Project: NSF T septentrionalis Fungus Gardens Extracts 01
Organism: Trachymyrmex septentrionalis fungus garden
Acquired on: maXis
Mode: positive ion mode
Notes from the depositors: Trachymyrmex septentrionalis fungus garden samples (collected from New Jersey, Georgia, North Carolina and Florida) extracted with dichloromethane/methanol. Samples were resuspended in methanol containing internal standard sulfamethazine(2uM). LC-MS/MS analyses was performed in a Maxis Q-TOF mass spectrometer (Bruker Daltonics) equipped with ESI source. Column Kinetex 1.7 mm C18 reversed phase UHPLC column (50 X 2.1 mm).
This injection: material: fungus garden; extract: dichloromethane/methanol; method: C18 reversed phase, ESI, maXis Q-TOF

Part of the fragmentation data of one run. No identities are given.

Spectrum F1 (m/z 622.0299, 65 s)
High (above 30% of base peak): 622.022 | Mid (5-30%): 205.954 249.160 351.954 367.957 375.963 378.987 398.988 416.824 471.864 475.978 477.990 490.923 521.838 540.008 558.023

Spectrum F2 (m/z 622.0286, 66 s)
High (above 30% of base peak): 622.029 | Mid (5-30%): 289.966 358.938 364.807 364.999 400.150 414.845 414.971 422.039 431.910 448.172 462.299 476.005 509.189 534.370 540.004 541.012 552.698 555.250 557.914 619.143 | Low (below 5%): 515.068

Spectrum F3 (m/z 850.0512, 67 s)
High (above 30% of base peak): 808.003 | Mid (5-30%): 207.114 460.049 499.939 542.517 543.940 576.136 583.945 593.001 606.017 618.396 643.036 644.914 658.752 667.113 668.878 674.719 675.974 707.198 737.739 747.031 808.984 817.387 831.842 | Low (below 5%): 386.724 656.786 809.091

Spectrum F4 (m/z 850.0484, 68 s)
High (above 30% of base peak): 808.007 808.995 | Mid (5-30%): 249.153 267.078 384.850 439.967 547.789 584.897 596.211 602.850 609.873 610.840 620.843 643.870 644.858 646.750 660.882 684.082 692.638 710.781 744.903 810.015

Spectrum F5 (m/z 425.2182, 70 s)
High (above 30% of base peak): 249.158 | Mid (5-30%): 184.906 199.051 227.034 245.061 250.169 257.020 268.957 274.954 276.144 306.917 310.014 311.191 324.991 351.137 364.283 415.821

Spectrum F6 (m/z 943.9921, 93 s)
High (above 30% of base peak): 943.987 | Mid (5-30%): 434.949 446.726 473.046 588.759 646.076 664.080 666.944 668.775 682.772 705.002 714.896 724.661 728.873 733.480 738.775 743.651 758.936 762.905 773.662 779.832 796.790 825.028 828.976 836.816 | Low (below 5%): 775.901 798.988

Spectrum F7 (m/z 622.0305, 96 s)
High (above 30% of base peak): 622.031 | Mid (5-30%): 206.978 246.926 269.935 337.092 355.151 369.069 377.192 396.841 413.828 455.994 466.993 475.973 486.725 508.757 535.968 539.239 540.009 540.461 558.014 570.961

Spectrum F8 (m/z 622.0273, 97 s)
High (above 30% of base peak): 622.034 | Mid (5-30%): 186.956 296.940 331.955 337.222 374.872 400.993 426.791 475.977 481.173 540.002 | Low (below 5%): 266.854 332.971 446.820 451.867 451.987 462.144 463.417 465.207 482.559 526.924 560.823 604.933

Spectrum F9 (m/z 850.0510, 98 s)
High (above 30% of base peak): 808.000 | Mid (5-30%): 251.083 359.045 367.269 436.899 459.073 467.967 502.789 556.013 585.817 597.053 614.876 638.736 653.122 660.755 669.895 673.286 675.983 687.661 695.073 723.891 810.011 | Low (below 5%): 640.748

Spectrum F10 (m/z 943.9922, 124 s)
High (above 30% of base peak): 943.980 | Mid (5-30%): 456.836 566.969 580.680 656.059 666.767 730.667 742.525 748.584 783.778 | Low (below 5%): 355.042 600.883 670.921 682.674 766.608 820.014 828.787

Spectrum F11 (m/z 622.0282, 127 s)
High (above 30% of base peak): 622.023 | Mid (5-30%): 280.925 283.966 300.941 311.963 338.103 372.851 386.978 395.960 417.947 444.546 455.988 458.869 477.987 478.863 478.906 505.986 511.903 520.865 526.901 540.003 540.044 541.008 542.957 549.079 559.028 584.850 606.841

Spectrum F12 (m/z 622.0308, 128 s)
High (above 30% of base peak): 622.032 | Mid (5-30%): 317.053 344.198 351.196 358.840 370.170 372.026 406.845 423.087 432.806 444.961 455.996 475.986 501.003 521.167 538.780 540.003 541.547 544.415 558.012 | Low (below 5%): 367.032 373.195 414.978 442.823 491.794 527.459 541.239

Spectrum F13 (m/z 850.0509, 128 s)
High (above 30% of base peak): 808.001 809.003 | Mid (5-30%): 215.036 251.123 355.059 484.912 509.068 520.804 530.241 542.928 548.768 552.832 578.801 579.033 591.927 596.870 600.866 608.295 617.323 638.286 640.712 647.035 657.329 684.111 712.918 716.787 810.012 813.392

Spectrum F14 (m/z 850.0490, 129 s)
High (above 30% of base peak): 676.002 807.996 | Mid (5-30%): 280.107 300.918 508.694 533.945 580.775 614.809 617.336 623.003 630.754 630.802 634.720 681.653 686.735 698.674 736.994 807.840 808.190 808.998 809.106 810.011

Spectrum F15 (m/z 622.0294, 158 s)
High (above 30% of base peak): 540.008 622.029 | Mid (5-30%): 229.104 283.113 314.939 317.055 333.950 335.162 347.050 351.963 357.920 359.091 379.972 393.954 403.280 415.975 438.011 439.748 441.134 448.136 453.986 454.876 477.980 491.146 541.140 558.014 576.830 617.952

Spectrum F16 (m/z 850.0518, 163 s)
High (above 30% of base peak): 808.008 | Mid (5-30%): 233.124 287.080 400.710 437.168 475.979 495.808 497.459 509.957 534.187 539.894 543.950 558.866 568.978 582.843 624.767 641.739 665.843 732.224 792.907 808.156 809.014 809.100 810.032 | Low (below 5%): 696.898

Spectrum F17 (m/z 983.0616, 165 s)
High (above 30% of base peak): 922.017 923.012 | Mid (5-30%): 299.058 343.022 521.117 552.857 588.025 642.788 645.701 699.941 712.675 718.861 721.598 726.775 728.615 746.658 767.361 780.750 788.015 793.662 798.861 838.134 944.039

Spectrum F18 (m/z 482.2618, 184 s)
High (above 30% of base peak): 239.090 482.262 | Mid (5-30%): 174.955 189.038 199.832 241.122 276.053 294.926 309.141 316.940 319.097 357.079 380.942 396.188 408.933 428.709 429.106 445.326 448.080

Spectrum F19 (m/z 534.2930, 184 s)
High (above 30% of base peak): 213.124 | Mid (5-30%): 211.148 214.125 219.086 243.936 244.880 245.025 245.131 249.128 253.943 256.999 262.146 278.920 280.988 291.023 291.187 294.173 307.116 310.909 314.014 316.818 326.208 337.052 348.129 370.239 385.001 441.937 515.515

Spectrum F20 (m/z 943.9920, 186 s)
High (above 30% of base peak): 943.987 | Mid (5-30%): 219.100 267.100 271.147 335.260 343.951 388.111 420.947 452.285 569.915 581.776 582.502 599.038 606.754 638.831 655.922 664.166 678.643 690.442 691.521 708.909 719.885 742.601 767.004 922.012

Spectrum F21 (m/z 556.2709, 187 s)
High (above 30% of base peak): 459.228 556.275 | Mid (5-30%): 282.901 296.034 304.963 318.033 325.077 347.927 348.181 360.936 388.998 391.191 395.027 398.941 400.178 404.115 412.805 427.221 435.505 457.041 459.368 460.226 491.920 504.115

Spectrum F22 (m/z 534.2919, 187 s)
High (above 30% of base peak): 213.127 | Mid (5-30%): 173.069 181.106 183.155 210.099 214.130 240.168 253.100 268.139 288.998 295.177 301.929 330.942 337.093 338.209 347.006 349.919 377.147 383.029 404.876 412.860 419.231 424.887 448.964 480.152 | Low (below 5%): 211.002 252.721 343.089

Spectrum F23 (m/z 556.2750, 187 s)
High (above 30% of base peak): 459.228 556.274 | Mid (5-30%): 241.075 251.138 254.926 288.992 335.048 362.173 388.477 408.068 418.951 434.017 443.240 445.255 447.104 448.020 459.162 460.205 462.899 479.154 485.180 499.225 534.098 538.272 547.524

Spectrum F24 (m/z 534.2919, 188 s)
High (above 30% of base peak): 213.122 | Mid (5-30%): 188.028 201.125 209.091 211.150 214.127 267.977 296.866 297.941 326.209 326.915 337.108 348.874 373.217 374.852 387.867 395.483 402.072 407.070 419.054 423.166 428.958 457.298 492.194 | Low (below 5%): 233.082 291.160 304.939 354.955

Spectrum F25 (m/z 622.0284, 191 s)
High (above 30% of base peak): 540.009 622.030 | Mid (5-30%): 189.035 248.971 267.109 283.008 301.091 303.186 322.919 333.968 336.759 337.985 342.035 381.013 382.910 390.919 394.840 403.915 414.974 433.001 436.930 459.118 501.575 524.900 546.109 558.026 562.083 582.938

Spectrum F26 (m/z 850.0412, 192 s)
High (above 30% of base peak): 807.997 809.007 | Mid (5-30%): 245.125 267.117 269.325 335.951 375.153 381.031 392.169 449.026 486.757 507.916 512.862 521.584 551.974 555.010 577.005 589.253 634.848 634.877 660.839 666.792 687.113 699.748 706.112 720.970 746.701 769.963

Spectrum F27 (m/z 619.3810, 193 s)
High (above 30% of base peak): 209.126 213.124 308.196 477.987 | Mid (5-30%): 214.126 280.129 287.943 309.197 321.174 339.228 351.053 358.172 372.026 392.176 400.860 407.248 411.970 420.429 422.061 466.978 477.020 499.884 540.018 580.212 597.831 603.085 605.255 609.964

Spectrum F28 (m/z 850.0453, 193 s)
High (above 30% of base peak): 808.003 | Mid (5-30%): 317.979 331.107 340.923 423.066 430.005 430.915 445.209 446.181 451.223 464.780 468.945 493.054 495.272 500.015 510.816 570.169 580.957 594.865 610.819 671.163 678.059 689.913 725.997 760.103 809.004 810.003 811.017

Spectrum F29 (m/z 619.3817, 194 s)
High (above 30% of base peak): 209.129 213.124 308.198 | Mid (5-30%): 210.128 280.197 300.118 301.965 309.208 309.224 312.185 336.819 340.902 370.729 375.000 379.272 383.969 393.977 395.384 407.261 408.271 408.472 434.113 452.515 489.975 540.009 562.117 564.857 600.258

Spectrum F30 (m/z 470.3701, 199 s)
High (above 30% of base peak): 435.329 453.342 | Mid (5-30%): 209.164 210.143 210.175 211.181 226.191 260.049 305.013 326.278 327.280 336.227 343.191 351.036 436.338 453.394 454.343 455.344 | Low (below 5%): 213.164 227.175 227.198 335.257 335.864 360.989 417.321 426.255

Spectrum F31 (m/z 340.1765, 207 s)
High (above 30% of base peak): 221.090 227.022 245.224 276.038 321.206 322.024 337.084 338.175 | Mid (5-30%): 211.760

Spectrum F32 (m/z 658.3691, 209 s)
High (above 30% of base peak): 658.376 | Mid (5-30%): 219.069 221.273 281.022 304.139 304.886 338.902 344.851 362.972 385.728 407.079 416.387 418.964 463.472 464.794 468.791 486.013 487.182 504.956 512.255 544.232 563.204 580.137 599.835 612.272 655.984

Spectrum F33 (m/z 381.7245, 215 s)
High (above 30% of base peak): 191.062 196.090 220.885 233.060 233.080 241.116 259.089 265.152 277.105 280.007 284.149 298.832 306.152 320.013 321.022 323.032 339.217 345.010 345.943 359.178 359.693 361.177 372.687 | Mid (5-30%): 310.986

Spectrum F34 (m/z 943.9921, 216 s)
High (above 30% of base peak): 943.991 | Mid (5-30%): 229.070 261.144 278.138 345.018 364.933 386.168 454.757 461.790 524.756 602.790 603.043 625.019 657.930 664.640 670.957 679.593 686.287 691.735 725.363 744.212 745.024 764.856 767.857 769.016 790.765 828.130 922.567

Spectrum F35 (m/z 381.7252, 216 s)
High (above 30% of base peak): 184.145 207.053 228.905 233.070 236.032 263.152 268.907 275.948 283.128 286.994 290.978 293.066 303.022 318.967 321.120 326.975 339.130 353.036 359.181 363.165 365.148 376.200 379.989 | Mid (5-30%): 314.889

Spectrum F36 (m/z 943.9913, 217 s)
High (above 30% of base peak): 943.982 | Mid (5-30%): 322.008 351.142 354.277 440.254 470.773 544.023 630.746 634.050 635.161 664.816 701.125 712.816 722.784 722.971 727.838 728.921 735.041 739.161 740.662 757.025 760.706 806.807 840.465 873.243

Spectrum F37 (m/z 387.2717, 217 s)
High (above 30% of base peak): 205.132 | Mid (5-30%): 178.116 206.137 208.018 228.006 276.912 282.962 339.215 367.230 | Low (below 5%): 224.858 273.162 287.090

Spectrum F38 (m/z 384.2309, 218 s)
High (above 30% of base peak): 183.148 205.133 | Mid (5-30%): 178.120 184.157 205.213 210.060 221.021 221.105 248.115 264.908 269.912 295.026 295.203 298.093 302.169 307.952 310.964 337.017 345.907 381.694 | Low (below 5%): 382.046

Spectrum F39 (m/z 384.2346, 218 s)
High (above 30% of base peak): 183.150 205.130 | Mid (5-30%): 178.121 184.152 | Low (below 5%): 363.959 366.241

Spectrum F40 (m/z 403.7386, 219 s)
High (above 30% of base peak): 195.060 205.125 217.942 218.096 227.101 240.113 252.921 271.125 273.035 274.926 287.145 305.160 314.881 321.131 328.157 351.176 361.029 362.928 368.976 370.007 381.203

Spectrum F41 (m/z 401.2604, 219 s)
High (above 30% of base peak): 208.057 211.016 215.141 243.173 245.989 250.144 274.253 288.123 289.110 298.026 319.126 321.116 322.112 328.160 329.896 331.165 336.004 338.944 339.222 345.145 347.169 359.191 371.218 381.186 381.701 | Mid (5-30%): 234.100 254.089 391.182

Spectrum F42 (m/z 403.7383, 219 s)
High (above 30% of base peak): 194.114 208.090 218.098 223.021 231.896 251.098 264.278 281.170 290.253 331.906 349.966 356.153 365.156 386.921 401.210 | Mid (5-30%): 302.905

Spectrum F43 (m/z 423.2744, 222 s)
High (above 30% of base peak): 177.108 179.088 197.202 226.096 233.107 250.120 254.190 256.962 259.087 262.127 263.127 282.976 303.139 306.149 331.163 332.997 344.881 346.986 363.198 365.147 371.229 377.894 391.186 403.204 403.720 405.978 409.171 419.222

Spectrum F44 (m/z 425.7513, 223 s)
High (above 30% of base peak): 196.085 252.962 261.966 262.914 264.119 264.948 276.119 290.156 302.953 322.128 331.173 337.178 344.024 366.960 369.152 403.205 403.707 404.022 | Mid (5-30%): 296.961 419.221

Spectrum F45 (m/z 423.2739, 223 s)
High (above 30% of base peak): 218.093 239.173 240.110 275.088 292.969 305.124 311.905 329.141 332.001 364.868 370.015 378.122 403.209 | Mid (5-30%): 236.893 239.144 307.016 333.190 337.110 339.199

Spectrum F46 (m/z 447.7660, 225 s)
High (above 30% of base peak): 177.115 239.164 240.112 242.963 243.077 274.949 277.100 280.915 294.106 295.987 328.659 331.167 333.946 335.027 335.056 337.202 358.030 374.419 425.719 437.237

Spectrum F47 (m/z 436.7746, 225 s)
High (above 30% of base peak): 188.104 195.118 217.104 221.142 237.024 260.040 279.082 287.152 290.129 304.022 318.164 319.093 321.079 338.210 345.056 389.150 | Mid (5-30%): 423.010

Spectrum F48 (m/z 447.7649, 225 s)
High (above 30% of base peak): 175.062 182.021 199.099 218.097 223.153 240.112 244.138 248.090 264.917 283.103 284.926 287.154 306.155 318.217 320.974 331.030 347.173 365.162 368.994 392.888 405.012 419.229 425.723 431.161

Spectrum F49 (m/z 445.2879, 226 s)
High (above 30% of base peak): 166.087 177.112 195.099 215.060 219.120 240.989 250.107 266.910 283.173 287.143 296.976 298.919 300.026 306.145 324.989 326.900 329.083 339.217 370.863 371.232 384.986 386.858 425.222

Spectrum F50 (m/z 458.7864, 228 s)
High (above 30% of base peak): 220.899 236.135 239.151 245.071 249.040 253.136 255.126 278.966 279.942 306.167 311.047 330.167 346.104 347.159 353.039 364.958 385.155 404.947 406.944 417.160 419.914 425.222 434.816 442.270 | Mid (5-30%): 457.241

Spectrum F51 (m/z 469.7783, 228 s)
High (above 30% of base peak): 217.003 223.148 225.092 255.025 258.014 277.094 290.961 291.955 294.918 303.107 305.997 324.993 328.161 328.192 331.214 393.017 414.019 418.000 453.194 468.182
